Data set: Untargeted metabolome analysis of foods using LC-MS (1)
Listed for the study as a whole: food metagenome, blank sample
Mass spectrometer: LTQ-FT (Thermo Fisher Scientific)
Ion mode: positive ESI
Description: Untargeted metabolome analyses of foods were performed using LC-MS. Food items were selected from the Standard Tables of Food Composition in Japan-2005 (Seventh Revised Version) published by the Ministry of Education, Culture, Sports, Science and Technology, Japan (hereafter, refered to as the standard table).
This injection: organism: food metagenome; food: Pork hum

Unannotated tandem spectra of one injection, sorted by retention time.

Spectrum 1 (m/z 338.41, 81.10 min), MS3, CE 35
106.05	205
110.38	445
123.96	237
135.96	192
137.02	599
146.05	265
148.98	435
150.12	698
156.93	214
162.03	354
165.40	416
166.27	215
177.37	179
178.15	238
191.34	750
232.02	240
246.28	367
260.34	379
264.27	883
278.56	174
302.36	912
320.51	999

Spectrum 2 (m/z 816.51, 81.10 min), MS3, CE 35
489.03	402
537.64	593
638.73	999
798.52	848

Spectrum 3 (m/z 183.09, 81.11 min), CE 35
128.96	101
146.82	520
164.88	999

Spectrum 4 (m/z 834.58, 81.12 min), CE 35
651.80	21
669.17	21
676.54	769
693.42	38
716.42	659
717.22	26
736.45	21
775.50	68
780.67	196
796.37	46
798.56	583
816.40	999

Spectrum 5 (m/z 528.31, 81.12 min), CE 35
387.33	999
510.27	60

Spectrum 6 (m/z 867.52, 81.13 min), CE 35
264.95	765
351.44	213
501.53	247
540.65	380
551.59	196
625.36	319
647.07	190
692.37	191
700.96	440
706.69	124
748.54	475
806.20	485
823.73	686
830.84	334
843.49	999
849.47	431
850.24	829

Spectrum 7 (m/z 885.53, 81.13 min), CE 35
305.03	150
449.43	124
552.46	74
562.95	138
590.32	161
601.31	215
625.55	618
671.62	353
673.45	105
763.48	248
771.73	39
815.87	56
823.90	101
825.62	208
848.51	152
849.41	286
867.59	999

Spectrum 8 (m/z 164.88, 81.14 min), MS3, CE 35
68.88	24
82.60	23
128.96	239
146.89	999

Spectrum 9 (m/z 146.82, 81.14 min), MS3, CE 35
68.89	999
110.78	37
128.75	182

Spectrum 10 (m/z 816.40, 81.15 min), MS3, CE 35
592.71	515
798.65	999

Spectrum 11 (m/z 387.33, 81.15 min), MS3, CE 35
115.05	529
131.01	925
132.97	515
142.99	631
145.17	474
146.94	457
158.95	998
161.03	999
169.22	666
173.08	892
175.18	797
183.18	873
185.10	871
187.11	565
199.21	574
201.18	702
211.15	965
213.13	634
215.07	779
227.28	474
231.21	504
313.32	694

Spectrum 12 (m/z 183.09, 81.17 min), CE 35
128.99	107
146.86	480
164.88	999
